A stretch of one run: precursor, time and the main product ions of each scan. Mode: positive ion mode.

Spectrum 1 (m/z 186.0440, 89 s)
84.960 ... 1000
85.960 ... 101
97.968 ... 173
100.929 ... 40
102.968 ... 143
111.045 ... 112
113.971 ... 134
115.966 ... 80
116.972 ... 70
122.035 ... 59
125.098 ... 77
125.976 ... 75
141.956 ... 44
144.965 ... 98
151.071 ... 80
162.987 ... 68
163.026 ... 80
163.946 ... 84
176.019 ... 77
181.036 ... 66

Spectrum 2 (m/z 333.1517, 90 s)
85.063 ... 16
98.974 ... 13
105.033 ... 272
105.064 ... 13
106.035 ... 41
119.076 ... 18
124.074 ... 12
134.993 ... 22
148.827 ... 12
149.059 ... 1000
150.063 ... 143
151.110 ... 11
152.071 ... 18
155.041 ... 14
184.025 ... 12
202.038 ... 17
212.950 ... 14
220.049 ... 10
222.950 ... 15
226.028 ... 10
255.040 ... 14
271.244 ... 10
275.010 ... 11

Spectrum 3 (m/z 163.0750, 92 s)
77.039 ... 95
84.959 ... 1000
85.962 ... 98
100.933 ... 125
102.973 ... 220
104.975 ... 83
105.031 ... 893
106.035 ... 223
111.016 ... 119
116.974 ... 60
116.995 ... 119
117.051 ... 110
118.943 ... 119
127.079 ... 113
128.073 ... 113
132.968 ... 101
133.978 ... 101
139.033 ... 104
143.999 ... 188
145.009 ... 134
163.072 ... 631

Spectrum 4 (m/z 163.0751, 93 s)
82.981 ... 38
83.005 ... 101
84.959 ... 1000
95.047 ... 76
98.975 ... 68
99.044 ... 94
100.990 ... 195
101.058 ... 56
102.968 ... 96
105.033 ... 668
118.967 ... 86
119.016 ... 101
119.085 ... 63
120.978 ... 81
121.006 ... 139
125.058 ... 89
126.029 ... 142
127.070 ... 35
128.051 ... 116
128.985 ... 180
145.020 ... 76
146.994 ... 86
151.014 ... 84
151.979 ... 89
157.017 ... 106
163.078 ... 564

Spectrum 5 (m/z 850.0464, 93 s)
111.977 ... 63
165.946 ... 48
167.939 ... 47
175.988 ... 77
182.967 ... 81
195.954 ... 68
212.875 ... 84
227.924 ... 48
238.953 ... 92
243.939 ... 85
245.938 ... 221
246.922 ... 109
247.936 ... 84
278.059 ... 49
297.919 ... 47
314.861 ... 45
317.937 ... 45
319.942 ... 49
322.988 ... 47
337.934 ... 59
374.292 ... 63
388.115 ... 47
393.863 ... 51
443.072 ... 56
476.968 ... 63
529.037 ... 55
543.962 ... 91
545.969 ... 45
551.093 ... 45
560.466 ... 49
593.927 ... 48
675.937 ... 55
675.988 ... 153
808.003 ... 1000
808.998 ... 141
810.022 ... 79

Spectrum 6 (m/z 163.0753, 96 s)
84.960 ... 1000
100.936 ... 58
105.032 ... 591
117.049 ... 66
120.984 ... 66
128.938 ... 62
129.972 ... 109
143.960 ... 37
145.015 ... 54
146.086 ... 68
163.077 ... 827

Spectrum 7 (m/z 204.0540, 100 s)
84.959 ... 1000
88.036 ... 112
97.969 ... 47
100.074 ... 137
112.988 ... 51
114.957 ... 69
115.965 ... 94
118.943 ... 260
123.079 ... 54
125.983 ... 123
135.978 ... 101
142.960 ... 94
143.994 ... 181
144.957 ... 126
144.995 ... 126
150.973 ... 83
153.088 ... 144
156.137 ... 166
160.996 ... 87
161.011 ... 126
161.970 ... 105
162.031 ... 97
163.029 ... 271
168.064 ... 130
169.123 ... 97
171.033 ... 90
177.952 ... 119
178.998 ... 199
179.020 ... 101
181.039 ... 238
188.071 ... 126
197.038 ... 87

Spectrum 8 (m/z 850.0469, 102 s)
126.055 ... 83
155.946 ... 88
156.001 ... 59
160.995 ... 53
165.934 ... 66
167.942 ... 69
185.939 ... 56
200.918 ... 77
228.914 ... 66
235.970 ... 56
236.960 ... 108
243.939 ... 53
246.926 ... 98
247.908 ... 59
248.929 ... 80
299.927 ... 88
319.938 ... 81
325.985 ... 55
327.998 ... 78
371.928 ... 53
393.926 ... 55
444.835 ... 53
448.760 ... 73
449.941 ... 58
523.944 ... 56
533.216 ... 61
543.960 ... 53
553.821 ... 58
577.418 ... 59
672.483 ... 58
675.978 ... 192
677.943 ... 78
722.533 ... 53
808.001 ... 1000
808.998 ... 222
850.057 ... 156

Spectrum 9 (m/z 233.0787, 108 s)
84.958 ... 629
85.028 ... 76
86.963 ... 50
87.082 ... 47
96.994 ... 68
100.989 ... 97
105.035 ... 72
118.978 ... 52
127.974 ... 87
137.095 ... 70
140.984 ... 85
144.955 ... 58
144.993 ... 64
146.995 ... 120
154.999 ... 58
161.047 ... 54
163.028 ... 289
163.961 ... 66
165.006 ... 91
169.084 ... 66
173.078 ... 64
174.968 ... 101
176.961 ... 72
181.037 ... 47
183.020 ... 93
183.933 ... 72
186.024 ... 82
192.999 ... 151
197.093 ... 64
199.052 ... 80
205.008 ... 50
208.975 ... 105
211.012 ... 49
214.105 ... 56
226.225 ... 78
233.080 ... 1000

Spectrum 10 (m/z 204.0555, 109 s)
84.960 ... 1000
97.061 ... 104
98.972 ... 114
101.064 ... 120
111.075 ... 167
114.930 ... 117
118.941 ... 104
127.109 ... 117
138.008 ... 114
143.998 ... 97
147.026 ... 147
151.074 ... 43
165.040 ... 117
183.012 ... 104
186.124 ... 90

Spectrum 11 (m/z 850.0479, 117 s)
161.036 ... 71
203.032 ... 55
215.017 ... 55
225.927 ... 49
227.925 ... 78
237.031 ... 52
243.946 ... 64
245.936 ... 189
246.913 ... 49
248.932 ... 64
262.023 ... 62
277.995 ... 65
293.910 ... 55
307.876 ... 49
319.931 ... 152
320.912 ... 73
348.970 ... 50
383.963 ... 55
414.806 ... 71
451.966 ... 164
456.957 ... 56
527.718 ... 74
530.805 ... 50
543.965 ... 59
580.849 ... 53
648.335 ... 58
655.993 ... 101
675.992 ... 89
677.015 ... 52
693.992 ... 90
695.999 ... 112
751.541 ... 55
807.999 ... 1000
808.997 ... 154
809.983 ... 59
850.049 ... 120

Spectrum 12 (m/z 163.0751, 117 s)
77.041 ... 186
82.981 ... 72
84.959 ... 756
86.957 ... 156
88.974 ... 105
97.006 ... 53
98.986 ... 88
102.970 ... 235
103.076 ... 112
105.031 ... 481
105.930 ... 67
114.940 ... 100
115.951 ... 114
117.980 ... 49
118.946 ... 44
121.087 ... 100
125.000 ... 116
127.074 ... 112
128.078 ... 86
131.973 ... 93
144.002 ... 72
145.019 ... 149
163.073 ... 1000

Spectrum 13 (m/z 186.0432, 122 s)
75.941 ... 47
84.912 ... 47
84.959 ... 1000
85.088 ... 69
85.962 ... 49
102.970 ... 126
113.964 ... 106
115.963 ... 53
116.970 ... 135
117.980 ... 84
119.973 ... 91
125.058 ... 168
125.985 ... 213
127.893 ... 49
127.974 ... 44
137.989 ... 62
141.993 ... 38
143.998 ... 71
145.925 ... 71
145.982 ... 49
152.111 ... 102
156.996 ... 47
161.970 ... 131
162.007 ... 62
162.992 ... 62
163.025 ... 60
163.937 ... 60
169.087 ... 104
181.957 ... 60

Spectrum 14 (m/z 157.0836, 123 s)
93.069 ... 145
95.975 ... 193
99.006 ... 120
112.075 ... 88
116.974 ... 100
138.093 ... 189
141.061 ... 153
141.087 ... 129
155.062 ... 245
157.085 ... 1000

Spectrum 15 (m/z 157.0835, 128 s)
81.059 ... 75
95.972 ... 180
97.063 ... 271
99.080 ... 75
106.925 ... 69
106.991 ... 88
116.944 ... 124
120.924 ... 105
126.997 ... 121
128.924 ... 78
129.970 ... 131
132.944 ... 111
140.081 ... 111
157.085 ... 1000

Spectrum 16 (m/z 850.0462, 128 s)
149.946 ... 60
167.939 ... 62
193.998 ... 55
207.926 ... 53
227.920 ... 60
227.936 ... 62
228.907 ... 95
244.925 ... 90
245.938 ... 163
248.909 ... 106
261.959 ... 75
267.010 ... 93
267.053 ... 71
269.946 ... 55
292.866 ... 64
297.932 ... 57
317.041 ... 77
319.929 ... 185
337.095 ... 71
337.951 ... 55
339.947 ... 101
345.081 ... 59
447.469 ... 62
449.971 ... 53
451.952 ... 57
471.958 ... 62
500.971 ... 77
539.228 ... 59
543.964 ... 95
578.530 ... 79
583.977 ... 119
675.989 ... 141
746.391 ... 55
808.000 ... 1000
808.997 ... 297
850.050 ... 156

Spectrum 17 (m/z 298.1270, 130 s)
82.039 ... 45
84.958 ... 94
85.032 ... 161
103.056 ... 155
104.055 ... 119
108.047 ... 197
120.076 ... 123
130.066 ... 71
131.000 ... 116
131.060 ... 126
132.052 ... 65
132.078 ... 181
152.065 ... 184
153.094 ... 110
161.991 ... 39
166.093 ... 171
174.981 ... 65
192.104 ... 116
198.091 ... 87
199.099 ... 155
206.957 ... 65
213.118 ... 110
234.113 ... 436
235.123 ... 145
244.098 ... 74
262.110 ... 229
263.113 ... 232
269.034 ... 103
279.237 ... 94
280.120 ... 1000
281.133 ... 94

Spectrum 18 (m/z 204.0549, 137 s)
84.960 ... 1000
98.974 ... 220
102.973 ... 146
105.035 ... 71
127.007 ... 98
141.962 ... 223
142.027 ... 57
144.990 ... 92
145.103 ... 113
151.074 ... 122
158.993 ... 57
160.970 ... 119
161.006 ... 68
163.028 ... 158
177.017 ... 98
178.974 ... 101
181.046 ... 173
185.151 ... 89
186.932 ... 74

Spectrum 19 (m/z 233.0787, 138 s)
83.047 ... 105
84.957 ... 333
98.988 ... 132
100.967 ... 99
100.988 ... 76
105.033 ... 123
113.962 ... 105
130.941 ... 120
144.957 ... 246
145.021 ... 102
160.993 ... 58
163.026 ... 222
174.956 ... 96
177.006 ... 61
181.038 ... 178
195.062 ... 102
197.008 ... 79
197.120 ... 64
205.038 ... 120
215.085 ... 67
225.063 ... 123
233.080 ... 1000

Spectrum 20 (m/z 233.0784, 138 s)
84.958 ... 282
100.969 ... 127
112.083 ... 67
125.987 ... 336
130.975 ... 59
134.970 ... 46
135.041 ... 62
143.993 ... 77
145.020 ... 71
149.092 ... 74
150.982 ... 52
159.986 ... 67
162.007 ... 55
162.965 ... 91
163.029 ... 122
165.006 ... 79
168.985 ... 64
175.014 ... 62
181.005 ... 46
181.039 ... 65
183.019 ... 62
184.021 ... 46
187.982 ... 81
188.990 ... 91
192.977 ... 71
192.996 ... 122
199.098 ... 45
205.030 ... 65
208.977 ... 53
209.036 ... 74
209.972 ... 60
212.969 ... 46
214.099 ... 72
222.005 ... 64
222.997 ... 48
233.076 ... 1000

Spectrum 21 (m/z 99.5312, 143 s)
88.023 ... 708
96.006 ... 625
97.026 ... 1000

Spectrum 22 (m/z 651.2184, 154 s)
84.962 ... 70
97.026 ... 48
127.040 ... 48
131.060 ... 58
168.053 ... 51
178.968 ... 48
196.143 ... 55
202.856 ... 54
204.087 ... 114
209.057 ... 49
227.012 ... 67
246.146 ... 48
270.172 ... 85
278.057 ... 48
285.104 ... 61
307.121 ... 48
312.113 ... 54
315.031 ... 72
326.037 ... 72
336.718 ... 58
337.105 ... 1000
338.109 ... 286
339.113 ... 48
365.134 ... 49
379.152 ... 58
380.213 ... 54
400.034 ... 52
407.186 ... 73
415.822 ... 78
435.039 ... 64
505.988 ... 51
524.944 ... 52
548.176 ... 61
622.835 ... 72
642.785 ... 58
648.280 ... 57

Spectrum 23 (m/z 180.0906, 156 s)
79.010 ... 27
81.064 ... 23
83.014 ... 20
89.093 ... 22
91.029 ... 29
107.085 ... 22
108.999 ... 22
109.042 ... 21
113.962 ... 20
115.010 ... 23
118.046 ... 71
119.073 ... 24
121.041 ... 22
124.052 ... 28
125.097 ... 112
127.004 ... 26
127.051 ... 67
129.023 ... 21
135.055 ... 36
137.026 ... 19
141.023 ... 27
143.045 ... 21
143.108 ... 157
144.064 ... 36
151.034 ... 20
161.105 ... 31
162.082 ... 114
166.059 ... 22
168.052 ... 31
168.095 ... 25
171.085 ... 1000
171.171 ... 20
172.090 ... 33
173.047 ... 23
173.084 ... 31
180.092 ... 818

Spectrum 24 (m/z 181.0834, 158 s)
77.035 ... 57
87.944 ... 28
95.049 ... 43
95.085 ... 37
97.063 ... 25
103.057 ... 33
111.984 ... 32
113.966 ... 42
116.936 ... 33
116.986 ... 33
120.082 ... 56
121.069 ... 31
121.099 ... 34
123.042 ... 80
124.035 ... 69
124.078 ... 40
125.058 ... 37
125.084 ... 40
126.089 ... 30
129.089 ... 34
133.067 ... 38
136.114 ... 75
139.047 ... 34
141.955 ... 26
148.012 ... 32
153.090 ... 37
162.827 ... 25
165.105 ... 33
166.950 ... 30
168.039 ... 27
169.037 ... 52
171.090 ... 34
171.192 ... 31
172.133 ... 38
176.998 ... 31
181.084 ... 1000

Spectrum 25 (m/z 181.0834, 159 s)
82.060 ... 71
83.083 ... 90
84.958 ... 95
86.973 ... 90
97.970 ... 195
104.983 ... 83
107.048 ... 269
109.106 ... 86
112.075 ... 114
113.967 ... 90
114.965 ... 71
116.001 ... 117
117.002 ... 79
120.080 ... 462
123.041 ... 207
123.086 ... 76
124.055 ... 76
126.092 ... 164
130.965 ... 98
131.071 ... 86
136.110 ... 131
137.057 ... 129
139.077 ... 88
141.954 ... 93
154.124 ... 76
159.965 ... 76
160.053 ... 121
161.029 ... 86
161.924 ... 88
162.027 ... 81
162.046 ... 88
162.087 ... 212
165.089 ... 131
175.031 ... 188
177.978 ... 88
181.083 ... 1000

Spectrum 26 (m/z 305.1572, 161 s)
87.048 ... 28
103.055 ... 65
105.071 ... 30
107.047 ... 28
121.063 ... 41
122.037 ... 42
123.041 ... 34
127.040 ... 32
133.069 ... 44
137.061 ... 181
140.071 ... 31
143.157 ... 41
147.044 ... 30
151.037 ... 53
153.067 ... 27
162.030 ... 29
167.068 ... 57
168.139 ... 33
181.051 ... 28
184.962 ... 28
198.153 ... 40
213.082 ... 43
226.130 ... 28
240.161 ... 32
246.132 ... 39
269.135 ... 28
270.172 ... 130
275.322 ... 28
285.182 ... 50
286.162 ... 34
288.185 ... 161
289.194 ... 29
303.085 ... 38
303.143 ... 37
303.195 ... 109
305.157 ... 1000

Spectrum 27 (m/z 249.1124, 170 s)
82.956 ... 81
87.081 ... 132
95.048 ... 108
105.066 ... 97
111.078 ... 91
115.009 ... 113
116.059 ... 89
124.083 ... 103
128.063 ... 218
129.067 ... 111
131.081 ... 146
136.073 ... 114
141.067 ... 216
145.064 ... 143
146.064 ... 85
155.063 ... 85
157.062 ... 130
159.089 ... 187
160.056 ... 103
160.085 ... 85
163.032 ... 92
167.111 ... 97
170.070 ... 75
173.067 ... 125
175.099 ... 191
178.085 ... 97
187.072 ... 114
188.086 ... 105
188.144 ... 97
201.053 ... 80
204.079 ... 110
216.074 ... 88
231.124 ... 138
237.039 ... 80
239.153 ... 85
249.115 ... 1000

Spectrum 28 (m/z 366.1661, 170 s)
83.090 ... 15
85.065 ... 18
86.022 ... 12
86.099 ... 13
95.050 ... 14
97.072 ... 19
105.068 ... 16
115.055 ... 14
121.065 ... 31
124.999 ... 13
136.064 ... 17
145.073 ... 16
149.057 ... 56
150.066 ... 225
151.072 ... 51
151.128 ... 13
173.076 ... 14
176.071 ... 17
183.103 ... 13
184.074 ... 13
187.095 ... 16
193.084 ... 13
201.070 ... 19
209.097 ... 15
220.110 ... 18
221.115 ... 15
229.081 ... 14
234.124 ... 1000
235.125 ... 126
236.133 ... 15
243.103 ... 17
249.128 ... 13
306.189 ... 13
330.673 ... 16
331.234 ... 14
348.219 ... 24

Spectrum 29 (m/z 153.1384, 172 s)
79.054 ... 7
83.061 ... 8
84.082 ... 9
85.028 ... 6
91.054 ... 8
93.032 ... 197
93.069 ... 27
94.033 ... 5
94.936 ... 6
95.047 ... 13
96.069 ... 45
97.067 ... 8
105.035 ... 5
110.036 ... 29
111.043 ... 25
111.071 ... 8
111.970 ... 8
112.115 ... 9
113.965 ... 9
116.057 ... 6
118.048 ... 7
121.050 ... 7
123.047 ... 6
125.033 ... 6
125.059 ... 249
125.094 ... 7
126.064 ... 13
133.959 ... 5
140.041 ... 6
142.166 ... 7
146.994 ... 6
153.138 ... 1000

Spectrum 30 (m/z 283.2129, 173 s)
93.069 ... 34
95.086 ... 29
97.028 ... 25
99.043 ... 25
101.060 ... 27
112.048 ... 31
112.086 ... 1000
113.088 ... 75
116.071 ... 27
121.024 ... 37
121.062 ... 29
142.040 ... 33
143.092 ... 23
153.056 ... 39
154.123 ... 34
155.108 ... 32
167.117 ... 132
175.071 ... 23
184.037 ... 25
189.090 ... 22
199.064 ... 28
219.028 ... 27
219.147 ... 81
221.120 ... 26
222.164 ... 25
223.150 ... 23
235.088 ... 38
237.166 ... 28
240.189 ... 25
249.117 ... 23
255.174 ... 27
264.169 ... 56
265.142 ... 58
266.138 ... 30
267.170 ... 166
283.216 ... 426

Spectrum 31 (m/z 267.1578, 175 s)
96.085 ... 71
99.045 ... 132
105.038 ... 50
107.085 ... 104
109.060 ... 55
120.082 ... 92
121.066 ... 90
123.081 ... 54
127.053 ... 54
127.074 ... 113
129.064 ... 79
131.074 ... 53
135.080 ... 125
144.061 ... 66
145.066 ... 50
157.070 ... 65
159.078 ... 140
161.061 ... 60
161.096 ... 82
169.067 ... 69
171.048 ... 55
173.059 ... 64
173.096 ... 101
174.062 ... 50
187.077 ... 133
191.072 ... 92
193.123 ... 67
203.073 ... 74
206.083 ... 64
213.129 ... 89
219.100 ... 89
237.111 ... 59
248.124 ... 51
249.111 ... 465
265.143 ... 125
267.159 ... 1000

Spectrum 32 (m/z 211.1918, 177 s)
96.088 ... 21
98.974 ... 34
105.032 ... 27
105.068 ... 27
107.051 ... 24
110.054 ... 24
112.086 ... 1000
113.067 ... 20
113.090 ... 91
119.086 ... 27
121.099 ... 23
123.081 ... 29
125.060 ... 43
132.962 ... 22
135.117 ... 22
140.074 ... 20
147.114 ... 22
149.058 ... 231
150.060 ... 29
151.117 ... 26
152.075 ... 22
152.118 ... 32
153.090 ... 41
153.143 ... 21
166.083 ... 27
167.110 ... 27
177.093 ... 37
178.076 ... 20
179.110 ... 21
181.086 ... 20
191.081 ... 22
193.096 ... 25
193.126 ... 53
193.167 ... 46
195.144 ... 21
211.191 ... 250

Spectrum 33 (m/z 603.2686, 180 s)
153.021 ... 76
165.022 ... 20
171.032 ... 75
179.038 ... 18
181.051 ... 11
183.035 ... 16
189.043 ... 52
191.038 ... 24
197.047 ... 16
207.056 ... 12
209.048 ... 175
210.053 ... 20
227.059 ... 405
228.062 ... 48
231.055 ... 12
245.069 ... 492
246.073 ... 39
247.078 ... 14
263.080 ... 444
264.081 ... 29
265.082 ... 14
281.094 ... 30
415.164 ... 1000
416.169 ... 172
417.171 ... 30
419.156 ... 17
433.178 ... 57

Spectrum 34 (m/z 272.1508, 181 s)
82.066 ... 15
100.108 ... 16
105.034 ... 65
110.061 ... 20
119.047 ... 45
120.040 ... 16
120.091 ... 18
121.061 ... 17
125.099 ... 25
133.102 ... 19
134.028 ... 15
137.101 ... 18
141.088 ... 28
145.053 ... 25
153.021 ... 16
172.061 ... 196
173.069 ... 644
174.076 ... 234
194.170 ... 16
195.142 ... 16
209.164 ... 16
212.089 ... 23
213.111 ... 15
213.142 ... 16
217.076 ... 17
217.121 ... 17
222.083 ... 18
225.147 ... 16
233.068 ... 16
236.118 ... 21
236.151 ... 18
245.067 ... 21
251.091 ... 15
253.153 ... 19
255.050 ... 18
272.152 ... 1000

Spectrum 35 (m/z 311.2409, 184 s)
81.069 ... 38
93.070 ... 43
94.069 ... 40
109.065 ... 69
112.086 ... 1000
113.091 ... 130
125.061 ... 40
127.099 ... 47
133.103 ... 36
143.109 ... 43
146.097 ... 37
147.118 ... 43
149.061 ... 99
153.090 ... 42
158.093 ... 40
161.132 ... 41
175.113 ... 41
177.146 ... 77
193.136 ... 57
195.103 ... 36
223.137 ... 35
233.157 ... 42
241.159 ... 42
253.083 ... 43
269.069 ... 36
273.193 ... 36
275.210 ... 181
276.206 ... 43
280.127 ... 36
292.191 ... 46
293.220 ... 279
294.229 ... 57
300.161 ... 37
309.169 ... 106
309.220 ... 105
311.245 ... 423

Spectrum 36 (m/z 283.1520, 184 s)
97.062 ... 135
99.042 ... 130
107.086 ... 93
111.079 ... 142
112.083 ... 173
115.053 ... 88
116.964 ... 76
121.082 ... 76
125.096 ... 111
126.052 ... 73
127.112 ... 71
129.068 ... 92
146.084 ... 86
153.067 ... 152
153.127 ... 119
174.070 ... 123
177.044 ... 73
177.126 ... 98
183.102 ... 176
189.098 ... 90
194.092 ... 71
195.150 ... 85
201.094 ... 86
207.138 ... 124
212.129 ... 133
219.149 ... 78
225.099 ... 90
233.044 ... 74
253.084 ... 111
262.118 ... 95
265.155 ... 92
267.160 ... 79
267.192 ... 86
281.133 ... 111
281.169 ... 112
283.152 ... 1000

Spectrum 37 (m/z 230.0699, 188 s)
77.038 ... 136
95.048 ... 46
100.991 ... 17
105.009 ... 17
105.033 ... 1000
106.036 ... 95
107.039 ... 15
111.045 ... 30
116.107 ... 15
117.000 ... 16
133.098 ... 12
137.013 ... 17
137.062 ... 12
145.015 ... 58
147.982 ... 18
149.032 ... 14
149.059 ... 237
150.064 ... 347
151.062 ... 20
156.096 ... 11
160.991 ... 116
161.995 ... 23
163.026 ... 61
179.000 ... 160
181.039 ... 82
197.011 ... 149
198.020 ... 16
207.055 ... 106
208.061 ... 13
211.074 ... 32
212.098 ... 19
215.022 ... 190
216.027 ... 21
217.070 ... 11
225.065 ... 127
230.069 ... 212

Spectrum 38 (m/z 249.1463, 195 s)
95.082 ... 82
97.097 ... 89
98.988 ... 108
115.111 ... 89
117.036 ... 82
119.083 ... 104
123.095 ... 80
127.114 ... 94
134.103 ... 80
136.117 ... 87
149.091 ... 78
152.073 ... 99
156.112 ... 139
159.113 ... 92
160.989 ... 85
172.121 ... 94
173.096 ... 85
180.101 ... 101
189.119 ... 92
194.079 ... 80
194.156 ... 136
195.110 ... 87
197.006 ... 94
198.106 ... 92
207.103 ... 89
215.153 ... 113
217.131 ... 115
219.079 ... 87
220.087 ... 134
222.064 ... 96
225.058 ... 85
229.042 ... 92
231.016 ... 96
236.059 ... 104
241.080 ... 94
249.145 ... 1000

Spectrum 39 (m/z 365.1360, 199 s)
105.031 ... 70
107.086 ... 250
119.089 ... 90
120.077 ... 94
123.014 ... 73
125.094 ... 121
136.991 ... 70
139.034 ... 104
151.040 ... 87
161.089 ... 82
164.068 ... 73
167.079 ... 133
177.013 ... 68
178.999 ... 131
193.090 ... 82
197.015 ... 89
201.132 ... 72
205.109 ... 72
212.995 ... 72
217.074 ... 80
217.125 ... 82
232.165 ... 78
243.101 ... 94
251.135 ... 82
265.112 ... 73
267.116 ... 75
267.161 ... 104
278.142 ... 70
286.074 ... 111
304.226 ... 73
333.124 ... 89
363.055 ... 123
363.183 ... 165
363.215 ... 324
363.264 ... 95
365.138 ... 1000

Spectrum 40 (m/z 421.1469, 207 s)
83.083 ... 52
85.067 ... 24
97.101 ... 40
111.078 ... 33
124.089 ... 23
125.094 ... 21
137.095 ... 20
145.064 ... 16
157.087 ... 43
160.999 ... 16
171.104 ... 16
175.093 ... 22
189.111 ... 33
190.009 ... 16
197.018 ... 21
201.106 ... 18
213.113 ... 100
227.129 ... 67
230.071 ... 21
231.124 ... 141
245.139 ... 93
253.013 ... 20
261.114 ... 27
281.080 ... 18
285.076 ... 21
286.125 ... 28
287.131 ... 22
300.142 ... 18
313.131 ... 16
383.208 ... 78
401.176 ... 30
401.221 ... 72
402.266 ... 17
419.242 ... 58
419.289 ... 32
421.149 ... 1000

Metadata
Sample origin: Homo sapiens
MS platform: maXis
Preparation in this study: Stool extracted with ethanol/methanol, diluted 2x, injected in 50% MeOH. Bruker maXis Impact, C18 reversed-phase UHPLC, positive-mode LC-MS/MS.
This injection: treatment: antibiotic use within <1 month; material: stool; extract: 90% EtOH; clinical group: born by C-section
Study: CMI - UVA Fecal Metabolomics Longitudinal Dataset
Keywords: CMI, GNPS, Fecal, Metabolomics
